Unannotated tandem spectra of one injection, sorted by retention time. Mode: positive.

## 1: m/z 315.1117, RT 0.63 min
105.033 41%, 149.060 100%, 150.061 10%, 200.135 3%

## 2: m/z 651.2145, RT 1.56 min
331.082 46%, 332.087 5%, 337.105 100%, 338.106 20%, 339.111 3%, 358.128 4%, 493.130 4%, 622.029 4%

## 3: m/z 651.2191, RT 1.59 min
331.083 39%, 332.091 3%, 337.105 100%, 338.108 17%, 339.112 4%, 493.135 3%

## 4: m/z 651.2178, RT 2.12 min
331.081 100%, 332.084 11%, 337.054 2%, 337.105 37%, 338.110 11%, 493.132 12%, 494.131 2%

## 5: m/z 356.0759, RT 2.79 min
98.977 11%, 110.970 4%, 116.983 7%, 177.017 4%, 181.049 5%, 201.006 4%, 203.031 4%, 219.011 5%,
237.028 15%, 270.048 7%, 287.056 3%, 299.059 5%, 315.046 8%, 317.053 5%, 331.082 100%, 332.083 17%

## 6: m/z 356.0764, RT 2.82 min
98.976 4%, 110.977 4%, 116.986 4%, 123.046 4%, 143.004 4%, 158.973 3%, 159.002 3%, 161.012 7%,
163.074 5%, 179.031 4%, 181.044 3%, 190.087 4%, 191.068 16%, 208.095 7%, 219.017 11%, 237.029 18%,
270.055 4%, 271.056 4%, 287.055 7%, 315.052 12%, 316.054 6%, 317.057 4%, 331.081 100%, 332.086 13%,
333.088 4%, 337.032 4%

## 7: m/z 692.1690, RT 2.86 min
331.081 100%, 332.085 14%, 333.087 4%, 353.063 36%, 354.071 4%, 356.072 3%, 371.075 17%, 405.050 6%,
423.060 9%, 493.134 24%, 494.135 8%, 515.117 67%, 516.123 32%, 517.128 5%, 531.080 3%, 533.126 36%,
534.129 6%, 549.093 8%, 550.109 3%, 567.106 4%, 655.188 8%, 656.192 4%, 677.172 37%, 678.181 7%

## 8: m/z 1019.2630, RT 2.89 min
331.082 100%, 332.083 17%, 381.043 5%, 423.060 13%, 493.132 68%, 494.134 20%, 495.144 7%, 531.087 9%,
549.091 54%, 550.096 10%, 551.096 5%, 567.102 29%, 568.095 5%, 655.186 54%, 656.191 27%, 657.194 9%,
711.151 18%

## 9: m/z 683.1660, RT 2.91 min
331.082 100%, 332.048 3%, 332.082 18%, 333.090 4%, 337.109 4%, 365.135 5%, 366.137 4%, 379.073 4%,
387.041 4%, 405.052 18%, 406.047 3%, 423.059 27%, 424.065 6%, 425.063 3%, 441.072 3%, 493.135 31%,
494.135 7%, 531.085 4%, 549.094 16%, 550.096 4%, 567.102 7%, 568.093 3%, 622.034 14%, 655.184 10%,
656.192 6%

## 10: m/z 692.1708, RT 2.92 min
181.050 2%, 331.083 100%, 332.086 18%, 333.085 3%, 337.102 5%, 353.062 35%, 354.071 6%, 356.073 4%,
371.074 23%, 405.052 4%, 423.060 10%, 441.068 2%, 493.136 27%, 494.136 8%, 495.134 2%, 515.116 72%,
516.121 35%, 517.132 6%, 531.079 4%, 533.128 33%, 534.135 6%, 549.091 8%, 550.094 3%, 567.106 6%,
655.187 12%, 656.191 5%, 677.169 39%, 678.170 9%

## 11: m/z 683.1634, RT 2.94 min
331.082 100%, 332.084 26%, 337.105 7%, 361.062 4%, 365.133 5%, 366.146 4%, 387.033 4%, 395.067 3%,
405.049 15%, 406.053 4%, 423.060 24%, 424.064 6%, 441.060 4%, 447.059 4%, 493.133 21%, 494.137 7%,
495.145 3%, 549.092 14%, 550.104 4%, 567.100 8%, 622.029 18%, 655.183 10%, 656.191 4%

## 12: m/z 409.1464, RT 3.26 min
129.103 4%, 201.036 7%, 219.022 4%, 249.112 12%, 283.088 4%, 331.086 19%, 407.180 3%, 409.147 100%

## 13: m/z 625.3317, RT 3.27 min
393.971 3%, 455.988 2%, 475.992 2%, 477.989 4%, 540.006 11%, 541.009 2%, 558.016 4%, 622.029 100%,
623.032 25%

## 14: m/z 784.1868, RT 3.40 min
144.067 6%, 199.072 6%, 305.011 11%, 317.066 61%, 318.068 7%, 333.006 100%, 334.009 15%, 335.014 8%,
359.021 94%, 360.026 18%, 361.023 5%, 376.051 7%, 385.002 7%, 402.030 7%, 456.042 7%, 474.050 89%,
475.051 20%, 476.057 17%, 479.118 23%, 491.078 26%, 492.078 7%, 493.090 52%, 494.093 16%, 513.055 6%,
531.070 29%, 532.087 10%, 533.086 36%, 534.083 10%, 559.104 5%, 602.108 23%, 603.107 9%, 604.118 8%,
620.120 15%, 621.122 6%, 622.132 34%, 623.137 12%

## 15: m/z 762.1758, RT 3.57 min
85.029 7%, 97.030 3%, 115.038 4%, 129.054 8%, 147.066 4%, 219.015 6%, 237.025 3%, 273.024 2%,
303.048 21%, 304.056 7%, 317.084 4%, 325.032 3%, 331.102 6%, 334.063 2%, 347.061 3%, 365.075 10%,
377.016 2%, 391.075 3%, 395.030 7%, 400.086 7%, 419.031 12%, 420.035 3%, 460.129 3%, 463.143 100%,
464.147 13%, 503.049 2%, 505.063 2%, 533.052 3%, 542.101 3%, 611.156 4%, 611.653 4%, 631.100 7%,
635.093 7%, 636.084 2%, 649.105 11%, 650.114 3%

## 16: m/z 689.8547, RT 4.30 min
85.030 12%, 107.085 3%, 109.100 4%, 129.054 16%, 141.018 21%, 147.065 14%, 159.027 6%, 161.132 4%,
163.149 4%, 175.148 3%, 189.163 3%, 203.180 5%, 217.195 3%, 229.195 4%, 256.118 5%, 274.128 18%,
275.131 4%, 341.694 7%, 347.694 5%, 354.703 7%, 355.706 4%, 409.756 7%, 410.261 4%, 423.363 5%,
429.773 18%, 430.271 9%, 436.182 100%, 437.184 23%, 438.190 3%, 438.777 28%, 439.281 16%, 439.781 6%,
454.194 39%, 455.195 8%, 461.168 5%, 670.376 4%

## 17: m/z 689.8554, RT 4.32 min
71.050 4%, 85.028 14%, 112.077 5%, 127.039 4%, 129.055 13%, 141.019 35%, 145.047 5%, 147.066 9%,
147.117 4%, 149.132 6%, 161.134 4%, 163.062 4%, 163.150 5%, 175.146 4%, 189.163 4%, 203.181 8%,
217.195 5%, 229.198 7%, 274.129 37%, 341.695 8%, 342.201 4%, 354.704 7%, 361.707 4%, 409.756 4%,
423.367 8%, 424.366 4%, 429.772 10%, 430.275 8%, 436.182 100%, 437.186 27%, 438.190 4%, 438.773 18%,
439.274 11%, 439.787 5%, 454.194 38%, 455.193 9%

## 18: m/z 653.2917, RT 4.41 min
85.029 7%, 109.102 2%, 127.040 6%, 129.055 5%, 129.104 3%, 145.048 6%, 149.132 4%, 163.147 2%,
189.165 3%, 203.174 3%, 217.197 3%, 243.215 2%, 261.028 6%, 279.037 15%, 280.039 3%, 321.048 3%,
331.083 8%, 332.086 2%, 335.022 3%, 337.051 3%, 337.105 100%, 338.106 18%, 339.112 4%, 347.057 3%,
365.075 2%, 423.360 6%, 425.106 8%, 481.087 43%, 482.095 7%, 483.098 4%, 499.089 3%, 523.094 4%,
541.105 4%, 559.105 3%, 629.162 4%, 653.298 3%

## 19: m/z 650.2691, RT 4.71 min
85.029 8%, 123.117 4%, 129.055 8%, 145.050 22%, 175.148 6%, 187.145 6%, 189.164 7%, 201.163 6%,
219.009 5%, 233.152 8%, 237.025 6%, 247.171 4%, 275.042 10%, 279.038 15%, 293.054 50%, 331.083 5%,
337.105 100%, 338.106 15%, 345.049 15%, 363.061 9%, 384.191 6%, 384.695 5%, 395.058 5%, 408.191 5%,
425.094 17%, 435.325 9%, 453.333 6%, 481.086 67%, 482.095 10%, 499.095 6%, 507.132 5%, 509.287 5%,
523.094 9%, 541.111 8%, 559.116 5%, 643.174 5%

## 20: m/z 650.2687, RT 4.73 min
85.030 4%, 201.123 4%, 275.045 3%, 279.039 3%, 293.055 10%, 294.063 3%, 331.080 5%, 337.105 100%,
338.106 22%, 363.046 3%, 399.188 3%, 425.092 3%, 481.086 13%, 523.113 4%

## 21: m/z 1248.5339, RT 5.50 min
86.098 5%, 104.053 14%, 120.081 12%, 171.148 18%, 199.146 8%, 217.118 34%, 233.161 4%, 318.141 5%,
354.175 16%, 355.179 4%, 374.175 6%, 431.235 6%, 467.265 6%, 1161.185 5%, 1161.514 4%, 1181.820 5%,
1182.500 4%, 1195.190 5%, 1204.185 9%, 1204.522 15%, 1204.850 17%, 1205.181 12%, 1205.518 11%, 1205.851 8%,
1222.856 5%, 1223.196 5%, 1223.532 4%, 1238.523 4%, 1238.864 12%, 1239.198 8%, 1239.528 7%, 1239.869 5%,
1242.195 4%, 1242.864 5%, 1243.522 4%, 1248.532 100%

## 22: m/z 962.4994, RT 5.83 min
147.066 29%, 423.361 68%, 507.134 100%, 508.125 25%, 962.500 23%

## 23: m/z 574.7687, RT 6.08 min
107.086 4%, 123.116 4%, 127.039 24%, 133.101 4%, 145.051 5%, 145.101 8%, 161.132 8%, 175.152 6%,
187.147 5%, 191.178 5%, 201.162 6%, 203.020 4%, 203.180 8%, 215.177 4%, 217.194 4%, 219.016 6%,
227.180 5%, 257.223 4%, 261.028 12%, 279.039 39%, 333.049 4%, 335.030 14%, 365.077 5%, 383.093 10%,
395.051 4%, 407.084 7%, 423.363 5%, 425.096 21%, 426.102 6%, 481.086 100%, 482.091 19%, 483.089 6%,
541.110 7%, 563.261 40%, 563.760 29%, 564.267 11%

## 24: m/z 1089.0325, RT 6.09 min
85.030 20%, 127.038 54%, 129.054 38%, 130.057 9%, 145.049 100%, 146.056 13%, 147.066 34%, 193.157 9%,
203.180 20%, 217.193 9%, 405.347 22%, 406.357 10%, 423.362 65%, 424.365 27%, 441.375 15%, 482.232 16%,
482.738 9%, 491.744 17%, 507.134 30%, 599.390 12%, 651.272 13%, 717.924 12%, 724.312 14%, 790.431 10%,
790.942 10%, 871.468 11%, 871.966 12%, 944.485 23%, 944.995 18%, 945.507 11%, 963.468 30%, 964.458 16%,
979.433 9%, 981.482 21%, 982.477 19%, 1016.508 11%

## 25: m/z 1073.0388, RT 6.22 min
109.102 3%, 127.039 8%, 129.055 7%, 135.117 4%, 141.018 6%, 145.050 17%, 147.065 7%, 159.029 4%,
163.060 6%, 177.164 5%, 189.163 6%, 191.180 7%, 201.163 4%, 203.179 11%, 215.179 3%, 217.196 11%,
229.196 6%, 257.226 4%, 305.090 3%, 405.352 10%, 406.358 4%, 407.367 42%, 408.370 11%, 423.362 100%,
424.365 35%, 425.371 7%, 441.373 9%, 442.377 6%, 481.087 4%, 507.133 11%, 549.392 5%, 567.403 14%,
568.408 7%, 581.383 4%, 599.392 10%, 600.398 5%

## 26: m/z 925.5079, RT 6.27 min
127.039 12%, 141.018 17%, 145.049 29%, 146.052 2%, 149.132 3%, 159.029 6%, 163.060 9%, 177.039 3%,
177.164 4%, 189.164 4%, 191.180 3%, 201.164 6%, 203.180 7%, 205.159 4%, 205.194 3%, 207.175 3%,
215.178 3%, 217.195 10%, 219.174 2%, 229.195 3%, 365.320 6%, 405.351 23%, 406.356 8%, 423.362 100%,
424.366 35%, 425.370 5%, 441.373 4%, 549.393 2%, 567.406 8%, 568.406 3%, 581.385 3%, 599.394 8%,
600.396 3%

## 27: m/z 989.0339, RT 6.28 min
85.032 6%, 127.038 11%, 141.020 15%, 145.049 51%, 147.066 10%, 159.028 8%, 163.058 6%, 175.150 5%,
177.042 5%, 177.164 9%, 189.162 6%, 191.181 9%, 201.164 5%, 203.180 11%, 205.196 5%, 215.175 8%,
217.158 6%, 217.196 16%, 245.229 4%, 255.212 5%, 339.088 4%, 365.320 8%, 405.347 16%, 407.369 89%,
408.372 22%, 409.378 7%, 423.363 100%, 424.364 26%, 425.374 12%, 426.380 4%, 441.374 5%, 567.403 15%,
568.404 7%, 581.380 5%, 599.402 6%, 601.407 7%

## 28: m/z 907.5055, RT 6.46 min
127.038 2%, 141.019 4%, 145.049 27%, 149.134 3%, 163.061 6%, 163.152 2%, 175.149 2%, 177.163 9%,
189.163 4%, 191.179 7%, 201.162 5%, 203.179 6%, 205.195 7%, 207.172 3%, 215.181 2%, 217.195 20%,
218.200 4%, 229.195 3%, 245.227 2%, 255.208 3%, 271.242 3%, 297.253 3%, 407.367 100%, 408.370 36%,
409.373 5%, 425.376 11%, 426.380 3%, 551.410 2%, 601.414 3%

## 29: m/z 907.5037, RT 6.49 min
145.050 40%, 179.180 7%, 191.181 11%, 203.179 6%, 204.179 7%, 217.195 25%, 218.200 8%, 269.225 5%,
407.367 100%, 408.370 21%, 409.377 8%, 425.373 11%, 426.376 5%

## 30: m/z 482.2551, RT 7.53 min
95.087 6%, 98.985 9%, 109.100 7%, 123.115 5%, 127.016 5%, 147.117 5%, 148.998 68%, 167.007 5%,
200.983 7%, 223.033 7%, 337.218 9%, 337.273 100%, 338.277 16%

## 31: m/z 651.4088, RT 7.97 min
109.101 10%, 119.087 5%, 121.100 6%, 155.104 8%, 173.119 10%, 184.074 5%, 229.144 33%, 230.145 8%,
301.215 7%, 319.228 5%, 335.260 7%, 337.105 100%, 338.107 26%, 339.107 6%, 369.236 5%, 373.183 5%,
443.276 5%, 479.305 7%, 489.370 5%, 597.378 6%, 615.387 7%, 633.402 23%, 634.403 11%

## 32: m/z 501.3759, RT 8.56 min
501.265 3%, 501.378 100%

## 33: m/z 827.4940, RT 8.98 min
184.073 5%, 519.300 6%, 520.302 3%, 549.265 6%, 643.572 3%, 645.583 3%, 827.493 100%

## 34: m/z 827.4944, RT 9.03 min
184.074 3%, 519.295 7%, 520.294 2%, 549.259 4%, 550.278 2%, 643.576 2%, 645.581 2%, 827.495 100%

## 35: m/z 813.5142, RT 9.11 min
184.074 4%, 260.207 1%, 333.247 1%, 335.258 1%, 336.262 1%, 341.313 1%, 497.311 1%, 519.296 8%,
520.297 2%, 521.295 1%, 535.290 6%, 536.296 1%, 629.552 3%, 630.560 1%, 631.567 2%, 651.463 1%,
671.602 1%, 673.614 1%, 687.633 1%, 688.646 1%, 754.548 1%, 811.472 1%, 813.515 100%

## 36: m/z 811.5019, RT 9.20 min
184.073 42%, 335.258 5%, 519.295 7%, 533.277 8%, 627.541 5%, 629.554 11%, 630.556 6%, 631.569 8%,
673.605 5%, 687.626 5%, 809.476 4%, 811.495 100%

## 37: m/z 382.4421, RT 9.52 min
382.442 100%

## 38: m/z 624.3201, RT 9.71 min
461.235 2%, 561.289 24%, 562.292 10%, 563.296 2%, 593.280 4%, 621.311 100%, 622.030 5%, 622.314 56%

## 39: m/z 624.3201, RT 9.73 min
461.235 2%, 540.008 2%, 561.289 24%, 562.292 10%, 563.296 2%, 593.280 4%, 621.310 100%, 622.031 25%,
622.313 50%

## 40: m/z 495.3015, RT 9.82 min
493.232 3%, 495.302 100%

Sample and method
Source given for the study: food metagenome
Mass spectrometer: maXis
Study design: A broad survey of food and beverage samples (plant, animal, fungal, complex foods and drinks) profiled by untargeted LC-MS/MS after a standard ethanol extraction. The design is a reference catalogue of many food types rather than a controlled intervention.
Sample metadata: material: Beans_dry_cooked_NS_as_to_type_and_as_to_fat_added_in_cooking; food category: food_source_plant; setting: solid material, frozen; extract: ethanol-water (19:1); method: C18 reverse phase UHPLC, ESI positive, Bruker maXis impact HD
Project: GFOP - Food - Beverage - Data set 1
Keywords: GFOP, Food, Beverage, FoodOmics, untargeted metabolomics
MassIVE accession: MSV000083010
